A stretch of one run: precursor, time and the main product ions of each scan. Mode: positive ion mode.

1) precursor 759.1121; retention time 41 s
623.0307=22|622.0295=100|540.0029=5|138.0902=16|122.0692=4|121.0632=46

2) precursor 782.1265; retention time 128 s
622.0266=25|162.1085=5|161.1063=22|145.0820=8|144.0796=100

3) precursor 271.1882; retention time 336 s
271.1877=100|256.2649=17|123.0822=6|109.0667=5|88.0776=6

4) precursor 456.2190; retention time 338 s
456.2150=37|339.1621=18|328.1636=12|327.1625=20|314.1459=9|313.1451=63|301.1532=7|300.1487=12|211.0946=5|209.0793=7|208.0896=6|197.0874=17|196.0871=84|184.0868=35|171.0930=13|169.0746=7|157.0743=14|145.0821=7|144.0804=100|123.0425=7|121.0622=7

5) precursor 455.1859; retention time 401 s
453.1707=15|340.1293=5|339.1325=28|338.1278=100|310.1402=4|269.1055=4|237.1087=4|221.0717=5|209.0690=6|197.0710=10|181.0495=3|144.0817=11|137.0593=3|111.0829=3|97.0639=4

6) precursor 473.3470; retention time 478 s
473.3434=100|169.0836=5|165.0471=7|137.0589=6

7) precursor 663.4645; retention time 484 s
663.4642=100|661.4581=1|353.1548=1|253.1457=1|237.1080=1|209.0794=1|123.0809=1|123.0388=1|97.0627=2

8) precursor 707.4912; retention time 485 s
707.4907=100|705.3696=2|295.1093=1|237.1085=2|123.0420=1

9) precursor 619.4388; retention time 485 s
619.4382=100|558.0160=4|541.0102=2|540.0040=11|477.9901=6|475.9891=4|457.9878=1|455.9914=2|415.9737=1|413.9779=2|395.9645=1|393.9677=2|354.9363=1|353.9498=1|351.9589=1|331.9523=1|323.1497=1|245.9346=1|197.0758=1|195.1016=1|125.9917=1|123.0408=1

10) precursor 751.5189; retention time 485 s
751.5191=100|363.1787=3|339.1513=3|337.1570=4|277.1424=4|209.0806=3|155.0405=4|137.0560=4|123.0419=4

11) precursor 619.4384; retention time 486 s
619.4376=100|617.4419=1|558.0150=4|541.0051=1|540.0043=9|477.9966=3|476.0023=2|457.9792=1|455.9872=2|415.9528=1|413.9747=1|395.9705=1|393.9738=2|373.9625=1|351.9591=1|333.9483=1|331.9522=1|274.9346=1|264.9377=1|211.0972=1|133.0865=1|123.0413=1

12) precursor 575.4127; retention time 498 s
575.4139=100|573.3772=3|195.0983=3|193.0944=3|137.0581=4|123.0407=3

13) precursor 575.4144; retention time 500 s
575.4110=100|573.4026=2|277.1459=3|253.1049=3|181.0847=3|123.0396=5|111.0795=2

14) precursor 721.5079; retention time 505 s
721.5086=100|363.1855=3|237.1115=3|235.1276=3|223.0947=3|155.0711=3

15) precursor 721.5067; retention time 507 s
721.5089=100|719.4840=3|719.3372=3|323.1510=3|277.1405=3|223.0913=4|209.0778=4|193.0843=5|181.0824=3|123.0420=5

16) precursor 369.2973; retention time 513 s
369.2985=100|237.1090=10|209.0787=6|165.0898=4|144.0829=6|123.0796=4|123.0404=5

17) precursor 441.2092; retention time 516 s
439.1982=29|267.1186=58|255.1214=33|251.1303=50|237.1145=31|237.0695=30|223.0923=32|209.0798=100|181.0848=72|179.1043=28|153.0516=35|144.0659=31|137.0553=39|123.0829=31|123.0428=49

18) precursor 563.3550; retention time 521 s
563.3552=19|561.3971=30|561.3351=7|444.3504=15|443.3347=9|442.3380=25|392.3521=6|321.3169=12|243.0284=8|242.0366=9|241.0314=100|195.0247=17|177.9988=13|153.9987=14|153.9781=6|152.9851=6|151.9832=60|124.0229=8|123.0374=7|122.0267=91|120.0117=13|95.0864=5

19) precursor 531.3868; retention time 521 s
531.3873=100|529.3655=6|305.1738=4|295.1467=4|251.1321=3|177.0884=4|139.0673=4|138.0641=4|137.0580=4|123.0424=6

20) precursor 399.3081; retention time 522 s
399.3086=100|397.1999=5|237.1130=7|209.0793=6|123.0388=14|121.1023=6|120.0635=6

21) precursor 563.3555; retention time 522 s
563.3586=14|561.3975=10|445.3516=4|444.3470=10|443.3364=10|442.3371=25|392.3557=4|323.3300=4|321.3166=9|303.3053=4|243.0284=10|242.0330=11|241.0310=100|195.0258=12|177.9995=11|154.0000=10|151.9834=65|123.0295=5|122.0265=81|120.0110=14|97.1003=4|95.0851=7

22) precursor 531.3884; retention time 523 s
531.3864=100|529.3815=5|293.1830=2|223.0947=4|211.0951=3|137.0569=3|123.0407=8|113.0575=3

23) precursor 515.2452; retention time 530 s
512.5013=57|496.3617=31|459.3391=40|283.2605=53|255.1268=56|237.1102=57|223.0925=31|209.0807=59|195.0987=45|181.0762=33|165.0531=49|137.0584=56|123.0415=100

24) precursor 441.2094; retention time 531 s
439.2275=21|311.1484=24|309.1319=19|267.1209=23|251.1224=19|235.1322=25|209.0796=42|195.1007=26|193.0833=21|179.0685=21|177.0912=20|148.0592=100|138.0637=20|137.0558=30|130.0495=55|123.0796=18|123.0431=46|111.0828=18|84.0450=45

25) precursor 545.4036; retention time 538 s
545.4011=100|543.3976=7|543.3314=4|488.3847=3|253.1034=3|209.0750=5|181.0816=4|165.0513=6|137.0553=3|123.0421=5|95.0477=3

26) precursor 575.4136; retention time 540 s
575.4146=100|573.3958=19|573.2990=4|517.4272=3|517.3803=3|515.4072=3|487.4075=3|393.2247=4|223.0912=4|205.0844=3|197.0781=3|181.0826=8|137.0586=4|123.0396=5

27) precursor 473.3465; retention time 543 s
473.3482=100|471.3444=6|267.1168=6|237.1147=5|205.0938=7|188.0703=42|166.0498=5|159.0916=10|123.0409=9

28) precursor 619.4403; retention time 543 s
619.4396=100|617.4647=6|558.0175=16|540.9979=11|540.0046=55|477.9906=27|475.9937=13|457.9784=7|455.9842=12|415.9753=6|413.9756=9|393.9719=8|353.9578=5|351.9586=5|331.9539=7|323.1447=7|269.9406=4|265.1076=4|237.1109=4|197.0764=4|125.9926=4|123.0398=5

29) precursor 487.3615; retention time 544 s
487.3618=100|485.3422=14|223.0912=3|209.0780=9|197.0793=3|160.0573=2|130.0516=2|123.0434=3

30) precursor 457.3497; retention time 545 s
457.3502=100|295.1489=4|271.1109=4|267.1242=6|237.1089=5|221.1207=3|209.0793=6|195.0991=5|181.0858=6|179.0669=5|148.0596=5|147.0762=4|137.0563=5|130.0486=15|123.0834=5|123.0417=4|99.0448=4

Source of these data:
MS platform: maXis
Sample: method: LC-MS/MS positive mode, maXis Q-ToF; material: synthetic N-acyl amide mixture from C22:0 fatty acid; run type: standard
Dataset: Synthetic mixtures of acyl amides
Repository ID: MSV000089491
